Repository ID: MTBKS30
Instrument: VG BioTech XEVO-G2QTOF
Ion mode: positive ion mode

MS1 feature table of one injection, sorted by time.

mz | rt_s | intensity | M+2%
517.130 | 185 | 6.9e2 | -
181.086 | 185 | 6.1e2 | -
517.122 | 185 | 5.8e2 | -
394.064 | 185 | 1.1e3 | -
1116.224 | 185 | 8.6e2 | -
301.037 | 185 | 6.8e2 | -
270.006 | 185 | 6.1e2 | -
558.610 | 185 | 1.4e3 | -
735.148 | 185 | 7.1e2 | -
914.204 | 185 | 6.9e2 | -
558.109 | 186 | 1.8e3 | -
394.060 | 186 | 1.0e3 | -
499.127 | 186 | 9.1e2 | -
401.162 | 186 | 8.7e2 | -
135.044 | 186 | 8.1e2 | -
601.085 | 186 | 8.8e2 | -
354.087 | 186 | 7.2e2 | -
179.032 | 186 | 5.5e2 | -
561.111 | 186 | 9.2e2 | -
558.601 | 186 | 7.9e2 | -
338.100 | 186 | 5.3e2 | -
1116.202 | 186 | 1.5e3 | -
914.215 | 186 | 6.2e2 | -
710.201 | 186 | 5.1e2 | -
395.058 | 186 | 6.7e2 | -
543.132 | 187 | 8.6e2 | -
354.085 | 187 | 8.3e2 | -
558.106 | 187 | 8.8e2 | -
179.034 | 187 | 8.3e2 | -
1118.189 | 187 | 6.1e2 | -
551.121 | 187 | 5.9e2 | -
242.139 | 187 | 5.5e2 | -
691.177 | 187 | 5.4e2 | -
301.034 | 187 | 5.2e2 | -
401.171 | 187 | 5.7e2 | -
167.071 | 187 | 5.6e2 | -
301.039 | 187 | 5.6e2 | -
762.108 | 187 | 8.1e2 | -
270.006 | 187 | 6.0e2 | -
371.109 | 187 | 1.7e3 | -
227.091 | 187 | 1.0e3 | -
707.172 | 187 | 7.6e2 | -
378.211 | 187 | 1.2e3 | -
710.193 | 187 | 8.5e2 | -
153.091 | 188 | 1.4e3 | -
219.148 | 188 | 8.4e2 | -
135.080 | 188 | 5.4e2 | -
528.207 | 188 | 6.9e2 | -
378.220 | 188 | 6.4e2 | -
710.202 | 189 | 1.0e3 | -
757.215 | 189 | 7.9e2 | -
219.151 | 189 | 8.8e2 | -
541.203 | 189 | 7.3e2 | -
433.149 | 189 | 1.4e3 | -
517.133 | 189 | 1.0e3 | -
239.129 | 189 | 8.5e2 | -
427.154 | 189 | 5.2e2 | -
523.194 | 189 | 9.5e2 | -
612.166 | 189 | 6.3e2 | -
666.219 | 189 | 6.0e2 | -
273.059 | 189 | 5.7e2 | -
217.154 | 190 | 1.2e3 | -
426.174 | 190 | 1.1e3 | -
505.178 | 190 | 5.9e2 | -
595.259 | 190 | 5.5e2 | -
523.185 | 190 | 5.4e2 | -
652.245 | 190 | 1.4e3 | -
225.149 | 190 | 6.5e2 | -
594.257 | 190 | 1.7e3 | -
596.222 | 190 | 7.0e2 | -
579.248 | 190 | 6.1e2 | -
664.206 | 190 | 5.5e2 | -
595.212 | 191 | 8.0e2 | -
354.096 | 191 | 6.6e2 | -
536.142 | 191 | 5.6e2 | -
393.154 | 191 | 1.6e3 | -
133.065 | 191 | 1.1e3 | -
653.246 | 191 | 5.2e2 | -
181.086 | 191 | 1.1e3 | -
611.154 | 191 | 5.8e2 | -
710.199 | 191 | 7.2e2 | -
209.153 | 191 | 6.3e2 | -
227.170 | 191 | 5.7e2 | -
209.154 | 191 | 8.7e2 | -
707.186 | 191 | 8.0e2 | -
595.264 | 191 | 6.2e2 | -
607.155 | 191 | 5.9e2 | -
535.144 | 191 | 1.2e3 | -
303.101 | 191 | 1.0e3 | -
517.134 | 191 | 7.1e2 | -
325.073 | 191 | 1.3e3 | -
343.081 | 191 | 8.3e2 | -
337.090 | 191 | 5.7e2 | -
393.149 | 191 | 1.3e3 | -
569.202 | 192 | 7.8e2 | -
517.151 | 192 | 5.6e2 | -
641.170 | 192 | 1.2e3 | -
227.164 | 192 | 7.3e2 | -
569.196 | 192 | 6.8e2 | -
354.094 | 192 | 5.3e2 | -
641.177 | 193 | 1.1e3 | -
553.204 | 193 | 1.1e3 | -
440.148 | 193 | 7.6e2 | -
474.179 | 193 | 7.0e2 | -
612.207 | 193 | 9.4e2 | -
229.154 | 193 | 7.2e2 | -
691.184 | 193 | 6.0e2 | -
531.149 | 193 | 1.5e3 | -
191.106 | 193 | 7.2e2 | -
474.172 | 193 | 6.4e2 | -
422.138 | 193 | 5.2e2 | -
189.128 | 193 | 5.7e2 | -
595.169 | 193 | 5.3e2 | -
369.120 | 194 | 6.6e2 | -
549.153 | 194 | 5.5e2 | -
686.238 | 194 | 5.3e2 | -
273.063 | 194 | 7.8e2 | -
709.182 | 194 | 6.2e2 | -
531.156 | 194 | 1.2e3 | -
356.114 | 194 | 8.4e2 | -
387.199 | 194 | 1.2e3 | -
685.241 | 194 | 6.2e2 | -
167.035 | 194 | 6.0e2 | -
208.140 | 194 | 7.4e2 | -
317.066 | 195 | 5.7e2 | -
594.260 | 195 | 1.5e3 | -
227.129 | 195 | 7.0e2 | -
189.126 | 195 | 6.0e2 | -
531.140 | 195 | 8.1e2 | -
595.169 | 195 | 8.6e2 | -
369.117 | 195 | 8.0e2 | -
301.134 | 195 | 5.9e2 | -
433.116 | 195 | 5.6e2 | -
217.154 | 195 | 5.4e2 | -
158.962 | 195 | 1.3e3 | -
709.191 | 195 | 1.0e3 | -
317.066 | 196 | 7.0e2 | -
311.169 | 196 | 6.8e2 | -
219.106 | 196 | 7.1e2 | -
442.118 | 196 | 6.4e2 | -
421.195 | 196 | 6.0e2 | -
295.104 | 196 | 1.3e3 | -
145.049 | 196 | 5.8e2 | -
456.074 | 197 | 5.5e2 | -
130.966 | 197 | 5.1e2 | -
652.243 | 197 | 8.0e2 | -
594.200 | 197 | 1.3e3 | -
448.223 | 197 | 1.0e3 | -
215.140 | 197 | 5.4e2 | -
435.163 | 197 | 5.4e2 | -
326.144 | 197 | 5.8e2 | -
479.152 | 198 | 9.2e2 | -
205.086 | 198 | 5.4e2 | -
295.106 | 198 | 1.1e3 | -
387.195 | 198 | 6.5e2 | -
441.121 | 198 | 8.6e2 | -
597.172 | 198 | 8.2e2 | -
707.189 | 198 | 5.6e2 | -
423.179 | 198 | 7.4e2 | -
182.083 | 198 | 6.6e2 | -
209.155 | 198 | 5.2e2 | -
165.055 | 198 | 1.4e3 | -
479.146 | 198 | 8.3e2 | -
155.072 | 198 | 6.0e2 | -
356.110 | 198 | 5.3e2 | -
193.086 | 199 | 8.7e2 | -
537.208 | 199 | 1.1e3 | -
955.294 | 199 | 9.0e2 | -
161.063 | 199 | 8.9e2 | -
423.182 | 199 | 5.6e2 | -
479.155 | 199 | 7.8e2 | -
625.151 | 199 | 5.6e2 | -
670.252 | 199 | 5.4e2 | -
163.075 | 199 | 1.1e3 | -
425.087 | 199 | 8.9e2 | -
955.278 | 199 | 5.5e2 | -
707.183 | 199 | 5.4e2 | -
226.079 | 200 | 9.2e2 | -
527.195 | 200 | 7.6e2 | -
303.131 | 200 | 6.2e2 | -
131.050 | 200 | 1.7e3 | -
161.059 | 200 | 1.1e3 | -
955.306 | 200 | 7.8e2 | -
343.175 | 200 | 5.5e2 | -
345.131 | 200 | 5.2e2 | -
747.169 | 200 | 5.1e2 | -
425.083 | 200 | 8.8e2 | -
747.182 | 200 | 7.2e2 | -
224.069 | 200 | 6.1e2 | -
197.078 | 200 | 1.3e3 | -
194.058 | 200 | 6.2e2 | -
481.182 | 200 | 8.2e2 | -
211.133 | 200 | 7.7e2 | -
694.218 | 200 | 1.1e3 | -
663.199 | 200 | 6.0e2 | -
399.625 | 200 | 5.2e2 | -
402.176 | 201 | 6.9e2 | -
527.186 | 201 | 9.4e2 | -
308.095 | 201 | 7.7e2 | -
671.215 | 201 | 5.3e2 | -
175.039 | 201 | 9.4e2 | -
357.111 | 201 | 6.4e2 | -
186.054 | 201 | 6.7e2 | -
396.080 | 201 | 6.0e2 | -
179.062 | 201 | 5.8e2 | -
709.183 | 201 | 5.2e2 | -
469.146 | 201 | 1.5e3 | -
137.060 | 201 | 8.8e2 | -
303.135 | 201 | 9.2e2 | -
290.088 | 201 | 5.4e2 | -
227.128 | 201 | 1.5e3 | -
663.211 | 201 | 7.2e2 | -
697.161 | 201 | 6.6e2 | -
408.635 | 201 | 6.2e2 | -
379.137 | 201 | 5.2e2 | -
695.228 | 201 | 5.1e2 | -
191.107 | 201 | 6.6e2 | -
245.093 | 202 | 6.2e2 | -
422.238 | 202 | 9.4e2 | -
179.107 | 202 | 1.4e3 | -
415.138 | 202 | 1.1e3 | -
595.162 | 202 | 8.4e2 | -
209.118 | 202 | 1.2e3 | -
173.133 | 202 | 1.0e3 | -
469.646 | 202 | 9.1e2 | -
337.143 | 202 | 6.6e2 | -
595.175 | 202 | 7.0e2 | -
291.174 | 202 | 7.8e2 | -
470.146 | 202 | 6.3e2 | -
399.632 | 202 | 5.5e2 | -
175.148 | 202 | 1.5e3 | -
308.098 | 202 | 1.3e3 | -
709.193 | 202 | 6.5e2 | -
290.080 | 203 | 5.4e2 | -
661.183 | 203 | 6.7e2 | -
171.100 | 203 | 5.2e2 | -
482.203 | 203 | 5.1e2 | -
145.029 | 203 | 1.0e3 | -
559.623 | 203 | 6.7e2 | -
209.122 | 203 | 5.1e2 | -
470.652 | 203 | 5.1e2 | -
559.113 | 203 | 1.4e3 | -
655.692 | 203 | 5.5e2 | -
1115.189 | 203 | 5.4e2 | -
579.277 | 203 | 5.1e2 | -
303.101 | 203 | 1.2e3 | -
763.110 | 203 | 9.0e2 | -
290.086 | 203 | 6.9e2 | -
1114.195 | 203 | 5.1e2 | -
578.245 | 204 | 8.3e2 | -
209.117 | 204 | 5.2e2 | -
245.092 | 204 | 7.7e2 | -
560.109 | 204 | 6.7e2 | -
111.045 | 204 | 6.0e2 | -
736.155 | 204 | 5.1e2 | -
261.088 | 204 | 1.6e3 | 18
129.055 | 204 | 8.3e2 | -
647.198 | 204 | 7.3e2 | -
398.144 | 204 | 1.7e3 | -
400.160 | 204 | 1.4e3 | -
212.168 | 204 | 1.1e3 | -
1115.194 | 204 | 1.0e3 | -
449.040 | 204 | 1.4e3 | -
762.107 | 204 | 1.2e3 | -
1116.185 | 204 | 6.9e2 | -
515.122 | 204 | 5.2e2 | -
151.114 | 204 | 5.1e2 | -
157.050 | 204 | 1.1e3 | -
139.039 | 204 | 9.2e2 | -
579.206 | 204 | 7.7e2 | -
391.150 | 204 | 5.9e2 | -
760.096 | 204 | 1.2e3 | -
1117.203 | 204 | 8.5e2 | -
659.175 | 204 | 8.3e2 | -
709.197 | 204 | 7.9e2 | -
492.148 | 204 | 5.6e2 | -
175.061 | 205 | 9.4e2 | -
478.143 | 205 | 6.2e2 | -
760.081 | 205 | 5.7e2 | -
492.162 | 205 | 5.5e2 | -
191.144 | 205 | 9.6e2 | -
173.133 | 205 | 6.9e2 | -
197.116 | 205 | 6.1e2 | -
288.017 | 205 | 5.6e2 | -
655.195 | 205 | 7.4e2 | -
470.153 | 205 | 1.1e3 | -
661.187 | 205 | 7.3e2 | -
212.164 | 205 | 9.7e2 | -
652.244 | 205 | 7.2e2 | -
762.099 | 205 | 6.2e2 | -
290.090 | 205 | 6.0e2 | -
110.020 | 205 | 5.6e2 | -
669.248 | 205 | 5.2e2 | -
449.036 | 205 | 1.4e3 | -
180.037 | 205 | 1.1e3 | -
342.136 | 205 | 6.4e2 | -
400.149 | 205 | 6.0e2 | -
595.192 | 205 | 5.3e2 | -
225.145 | 205 | 5.1e2 | -
730.183 | 205 | 8.8e2 | -
478.653 | 205 | 8.8e2 | -
225.075 | 206 | 1.0e3 | -
339.107 | 206 | 5.3e2 | -
643.184 | 206 | 1.1e3 | -
385.117 | 206 | 7.9e2 | -
191.146 | 206 | 6.1e2 | -
478.151 | 206 | 1.8e3 | -
595.182 | 206 | 6.2e2 | -
225.078 | 206 | 1.1e3 | -
227.163 | 206 | 8.2e2 | -
341.136 | 206 | 9.0e2 | -
178.058 | 206 | 1.0e3 | -
640.214 | 206 | 9.5e2 | -
612.172 | 207 | 1.0e3 | -
626.167 | 207 | 5.2e2 | -
652.243 | 207 | 7.9e2 | -
483.200 | 207 | 6.4e2 | -
950.252 | 207 | 5.7e2 | -
465.181 | 207 | 5.5e2 | -
613.180 | 207 | 5.6e2 | -
478.647 | 207 | 5.6e2 | -
441.124 | 207 | 6.6e2 | -
955.307 | 207 | 5.2e2 | -
211.134 | 207 | 8.6e2 | -
640.221 | 207 | 7.6e2 | -
137.097 | 207 | 6.4e2 | -
388.201 | 208 | 1.6e3 | -
165.091 | 208 | 6.3e2 | -
421.147 | 208 | 6.4e2 | -
652.237 | 208 | 5.4e2 | -
171.117 | 208 | 5.2e2 | -
388.143 | 208 | 9.5e2 | -
774.398 | 208 | 6.5e2 | -
407.163 | 208 | 5.2e2 | -
440.117 | 208 | 7.0e2 | -
145.100 | 208 | 5.3e2 | -
95.086 | 208 | 1.6e3 | -
596.166 | 208 | 9.5e2 | -
191.143 | 208 | 9.1e2 | -
325.072 | 208 | 6.7e2 | -
421.153 | 208 | 5.9e2 | -
113.060 | 208 | 1.4e3 | -
119.085 | 208 | 1.3e3 | -
123.117 | 208 | 8.4e2 | -
441.119 | 208 | 6.8e2 | -
123.080 | 209 | 1.6e3 | -
773.383 | 209 | 1.1e3 | -
151.075 | 209 | 7.0e2 | -
227.164 | 209 | 6.7e2 | -
121.101 | 209 | 5.7e2 | -
773.397 | 209 | 1.4e3 | 14
370.133 | 209 | 1.2e3 | -
151.148 | 209 | 1.1e3 | -
426.153 | 209 | 5.9e2 | -
370.129 | 209 | 1.0e3 | -
950.260 | 209 | 6.5e2 | -
85.065 | 209 | 5.7e2 | -
227.166 | 209 | 6.8e2 | -
421.146 | 209 | 9.1e2 | -
137.095 | 209 | 7.1e2 | -
709.204 | 209 | 7.1e2 | -
709.186 | 210 | 6.7e2 | -
235.177 | 210 | 8.6e2 | -
226.153 | 210 | 7.1e2 | -
355.110 | 210 | 6.9e2 | -
541.206 | 210 | 8.2e2 | -
597.169 | 210 | 5.8e2 | -
207.100 | 210 | 5.4e2 | -
289.082 | 210 | 6.4e2 | -
148.048 | 210 | 6.2e2 | -
541.199 | 210 | 7.4e2 | -
734.338 | 210 | 5.1e2 | -
107.086 | 210 | 5.4e2 | -
233.089 | 211 | 6.3e2 | -
145.050 | 211 | 5.8e2 | -
131.087 | 211 | 5.6e2 | -
670.232 | 211 | 5.2e2 | -
465.188 | 211 | 1.1e3 | -
734.327 | 211 | 7.5e2 | -
459.205 | 211 | 1.6e3 | -
209.154 | 211 | 9.4e2 | -
670.249 | 211 | 5.9e2 | -
604.258 | 211 | 9.6e2 | -
463.156 | 211 | 8.9e2 | -
140.110 | 211 | 6.6e2 | -
273.075 | 212 | 8.2e2 | -
609.166 | 212 | 6.5e2 | -
483.196 | 212 | 1.1e3 | -
627.169 | 212 | 6.9e2 | -
303.137 | 212 | 1.3e3 | -
209.151 | 212 | 5.6e2 | -
596.156 | 212 | 5.3e2 | -
339.112 | 212 | 9.8e2 | -
191.085 | 212 | 8.2e2 | -
465.178 | 212 | 5.7e2 | -
669.243 | 212 | 1.2e3 | -
164.071 | 212 | 1.1e3 | -
611.169 | 212 | 7.1e2 | -
322.153 | 212 | 7.5e2 | -
465.197 | 212 | 7.8e2 | -
